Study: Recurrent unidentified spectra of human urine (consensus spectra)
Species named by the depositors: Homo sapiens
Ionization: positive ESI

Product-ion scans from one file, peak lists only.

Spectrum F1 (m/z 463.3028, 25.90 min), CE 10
[171.1374,90];[463.3029,10000]

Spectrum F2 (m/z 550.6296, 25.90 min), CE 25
[550.6291,10000]

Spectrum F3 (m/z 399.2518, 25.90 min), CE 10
[53.9321,313];[80.9481,429];[83.9587,304];[107.9670,352];[114.1005,202];
[117.0852,577];[132.0331,371];[163.8932,224];[199.0732,1199];[218.2514,224];
[230.8746,406];[250.8666,324];[299.1623,5156];[330.8217,468];[335.8224,563];
[352.7804,341];[353.8354,312];[357.7835,574];[357.9311,378];[358.8391,688];
[371.8470,388];[375.7967,1036];[376.7948,599];[376.8521,398];[394.7607,422];
[399.2500,10000]

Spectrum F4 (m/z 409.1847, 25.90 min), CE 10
[132.0452,346];[218.7925,239];[220.9350,452];[267.8844,336];[340.8636,528];
[344.7972,490];[345.8143,407];[367.8137,448];[367.8831,453];[368.8287,399];
[368.8675,422];[385.8017,456];[386.7997,452];[386.9514,469];[409.1838,10000]

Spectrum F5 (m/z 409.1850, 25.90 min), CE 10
[106.0762,228];[162.1936,233];[168.9675,244];[174.0507,194];[344.7998,798];
[345.7968,323];[367.8127,609];[368.8109,353];[368.8644,326];[385.8282,307];
[386.8010,303];[397.7168,251];[405.7666,242];[409.1843,10000]

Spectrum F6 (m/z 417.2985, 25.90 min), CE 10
[98.8857,105];[106.0102,131];[146.9922,178];[219.0488,184];[226.9005,205];
[228.9983,523];[230.9934,216];[232.1290,221];[235.0011,168];[284.9298,160];
[332.8205,187];[345.1177,190];[417.2975,10000]

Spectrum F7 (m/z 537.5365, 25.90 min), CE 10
[55.9285,261];[74.9961,254];[129.9789,260];[153.9791,262];[156.0270,227];
[177.0490,278];[202.0466,277];[209.8695,262];[226.7915,240];[239.1796,283];
[240.1870,142];[258.8036,258];[281.2957,287];[345.2223,249];[369.4072,224];
[374.6716,261];[391.8462,258];[401.9773,256];[447.0862,242];[466.2839,265];
[479.5833,272];[537.5361,10000]

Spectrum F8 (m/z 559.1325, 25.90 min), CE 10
[79.0677,189];[83.9381,176];[93.9559,303];[100.9827,330];[146.9177,334];
[148.0518,291];[254.1537,258];[256.2639,254];[317.9630,302];[400.2818,303];
[416.7800,303];[517.7953,266];[540.1721,349];[547.1218,273];[559.1318,10000]

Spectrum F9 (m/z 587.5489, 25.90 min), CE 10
[51.0391,372];[70.8926,339];[79.0504,354];[99.1133,333];[115.9120,343];
[139.0309,419];[149.9288,337];[168.1256,575];[177.9760,605];[226.2314,566];
[412.6658,590];[422.0770,671];[448.1747,656];[461.7463,566];[468.9153,626];
[486.5492,581];[517.2065,560];[534.9810,602];[577.4338,594];[587.5493,10000]

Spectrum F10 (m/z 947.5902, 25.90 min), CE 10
[226.9472,57];[429.0852,70];[947.5906,10000]

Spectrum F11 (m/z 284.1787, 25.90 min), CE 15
[73.9954,168];[80.9479,273];[89.0597,624];[90.0631,273];[94.0706,110];
[133.0857,461];[134.0891,276];[135.0894,164];[135.1292,153];[173.0783,496];
[181.9729,171];[200.8629,454];[234.8982,891];[236.7863,169];[236.8280,147];
[236.9129,240];[244.8829,569];[252.9082,300];[257.9140,830];[259.9312,179];
[261.8958,207];[262.8929,10000];[267.1246,142];[267.1757,165];[269.2892,155];
[276.9088,284];[280.9055,496]

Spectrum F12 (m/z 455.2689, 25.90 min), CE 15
[136.0848,417];[163.9190,447];[173.7948,372];[182.7972,438];[190.8766,245];
[243.2089,423];[297.1374,994];[306.8951,502];[315.1483,2637];[333.1592,886];
[343.0465,406];[390.7972,531];[398.9852,438];[455.2691,10000]

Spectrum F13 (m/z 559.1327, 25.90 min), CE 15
[80.9478,424];[87.1068,367];[107.9670,415];[119.0422,275];[147.8943,330];
[179.9208,382];[234.8588,358];[257.2510,395];[276.9990,209];[287.0995,381];
[340.3600,385];[353.6907,383];[409.7953,364];[413.5010,397];[419.7391,363];
[447.0143,402];[526.1119,391];[535.0798,384];[555.2858,329];[559.1322,10000]

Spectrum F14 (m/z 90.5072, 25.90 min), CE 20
[55.0419,167];[56.9650,295];[57.9350,792];[60.0445,127];[68.0077,171];
[74.9378,201];[76.9952,105];[77.0131,371];[78.9991,306];[84.9460,340];
[88.0045,10000]

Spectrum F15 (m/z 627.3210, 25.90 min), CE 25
[78.9014,614];[129.8649,290];[141.9823,284];[150.9532,503];[163.9627,275];
[171.8736,490];[191.1662,494];[213.1645,487];[241.1473,488];[244.7323,451];
[252.7853,511];[280.7317,449];[390.2975,455];[430.4297,568];[438.3802,478];
[473.8276,501];[491.8431,544];[502.7781,494];[608.4017,497];[609.9467,515];
[621.7092,485];[627.3216,10000]

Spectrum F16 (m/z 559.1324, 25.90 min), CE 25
[89.0898,302];[89.9740,634];[111.8412,536];[116.0444,584];[119.9580,362];
[137.8757,540];[154.1944,464];[170.9394,595];[197.0836,651];[324.8418,617];
[364.7025,559];[371.1656,571];[512.0646,673];[517.4452,561];[529.8533,585];
[559.1323,10000]

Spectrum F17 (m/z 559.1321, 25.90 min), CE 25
[80.9479,485];[90.9766,266];[93.9989,283];[202.8819,283];[227.1101,280];
[309.8157,277];[322.1787,260];[347.7817,149];[370.0359,271];[391.2064,290];
[471.1720,271];[479.9512,282];[559.1323,10000]

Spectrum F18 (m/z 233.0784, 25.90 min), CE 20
[84.9598,478];[100.9910,358];[119.0016,636];[163.0280,1871];[186.7901,410];
[189.0438,955];[194.9107,699];[207.0544,1619];[209.9782,634];[215.0889,1497];
[233.0791,10000]

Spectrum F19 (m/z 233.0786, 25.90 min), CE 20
[51.9506,259];[52.0309,248];[54.9079,455];[87.9978,447];[97.1155,498];
[104.0896,449];[110.0494,447];[119.0016,543];[145.0174,539];[150.1826,474];
[163.0282,2128];[178.2264,1383];[181.0384,534];[189.0437,828];[206.0686,359];
[207.0541,2274];[209.9784,1327];[215.0889,1622];[233.0791,10000]

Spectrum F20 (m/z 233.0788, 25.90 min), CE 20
[75.9794,356];[110.0029,338];[163.0277,2168];[188.1630,576];[189.0437,1338];
[194.9114,596];[207.0541,1748];[209.9789,607];[215.0890,1626];[233.0791,10000]

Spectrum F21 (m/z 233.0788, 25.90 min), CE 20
[51.0476,229];[91.9362,396];[92.9241,433];[119.0020,558];[121.0926,423];
[123.0809,417];[139.1498,385];[145.0173,791];[163.0278,1620];[180.0400,379];
[182.0115,464];[186.0451,476];[189.0437,1030];[190.1953,285];[194.9107,379];
[205.1852,393];[207.0545,1515];[209.9786,453];[215.0894,1055];[233.0794,10000]

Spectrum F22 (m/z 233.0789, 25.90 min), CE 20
[52.9141,187];[54.9256,346];[57.9262,347];[64.9246,335];[84.9599,492];
[87.8694,334];[89.1185,258];[119.0019,428];[145.0176,833];[148.1705,360];
[153.0290,1006];[154.9929,357];[163.0282,2737];[176.9010,377];[178.2290,1306];
[181.0384,381];[182.0111,447];[186.0444,396];[188.9007,338];[189.0441,1229];
[192.8868,356];[194.9116,1299];[203.0116,401];[207.0541,2297];[209.9788,1010];
[212.9226,504];[215.0894,1157];[216.2093,228];[227.7727,322];[233.0796,10000]

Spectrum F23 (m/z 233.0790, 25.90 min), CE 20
[62.8988,283];[67.9076,379];[84.9597,930];[143.1247,469];[145.0170,640];
[163.0281,2206];[164.1859,439];[178.2254,944];[187.8834,656];[189.0438,1394];
[194.9113,694];[201.1659,570];[207.0541,1497];[210.8996,1069];[212.9220,787];
[215.0895,906];[233.0795,10000]

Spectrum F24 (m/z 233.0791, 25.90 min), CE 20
[84.9601,2277];[87.9360,290];[96.9219,649];[111.9925,501];[116.9723,592];
[119.0018,810];[137.0122,1666];[139.9884,856];[149.0870,581];[160.0285,1260];
[163.0282,4753];[168.9468,658];[175.1310,1058];[181.0386,4294];[182.0117,701];
[186.0439,1949];[194.9114,927];[202.1879,580];[204.0548,3892];[205.0272,275];
[205.0380,633];[207.0543,7549];[209.9787,701];[212.9223,2903];[213.9193,861];
[215.0897,540];[217.9267,611];[223.8148,472];[225.0650,696];[230.0701,3311];
[233.0796,10000]

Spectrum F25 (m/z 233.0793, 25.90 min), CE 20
[84.9598,454];[96.9220,475];[103.0469,340];[109.0724,352];[114.1324,370];
[119.0014,494];[119.0939,381];[129.8842,329];[145.0175,614];[153.0287,760];
[163.0281,2188];[175.1321,469];[178.2279,1272];[189.0442,1797];[194.9114,1019];
[195.9094,527];[207.0543,1698];[209.9789,725];[212.9217,488];[215.0897,990];
[223.9035,495];[233.0796,10000]

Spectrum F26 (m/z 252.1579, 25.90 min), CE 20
[52.0419,190];[63.9002,271];[135.0019,159];[138.0599,204];[159.8322,237];
[163.0268,295];[163.9875,355];[178.2266,487];[208.0145,322];[252.1577,10000]

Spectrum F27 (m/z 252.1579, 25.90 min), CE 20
[54.0388,312];[80.9482,289];[99.9275,307];[101.8895,216];[118.8738,264];
[207.8712,412];[208.0141,858];[230.0215,330];[252.1576,10000]

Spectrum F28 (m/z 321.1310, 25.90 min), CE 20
[74.9271,145];[75.9371,75];[82.9580,140];[108.0760,125];[112.8576,152];
[114.1027,130];[115.0127,69];[153.9137,81];[165.9758,74];[178.2262,290];
[179.1289,72];[182.0609,122];[184.8894,194];[196.9783,159];[219.9223,125];
[222.2625,108];[223.8829,128];[233.0701,261];[272.2005,125];[277.0958,566];
[316.6784,132];[321.1315,10000]

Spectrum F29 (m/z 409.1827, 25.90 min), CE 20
[59.8935,280];[61.9020,282];[71.9417,450];[78.0042,555];[145.1714,499];
[165.0918,300];[166.1857,522];[218.2745,559];[241.0498,579];[276.3023,510];
[306.9541,562];[307.6908,495];[343.9401,602];[344.2412,576];[354.1707,467];
[405.8466,293];[409.1831,10000]

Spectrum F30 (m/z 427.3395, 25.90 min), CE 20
[74.9630,98];[115.0174,190];[123.1264,195];[145.0944,190];[171.1357,186];
[178.8219,173];[241.8013,163];[328.2014,181];[423.1822,198];[427.3396,10000]
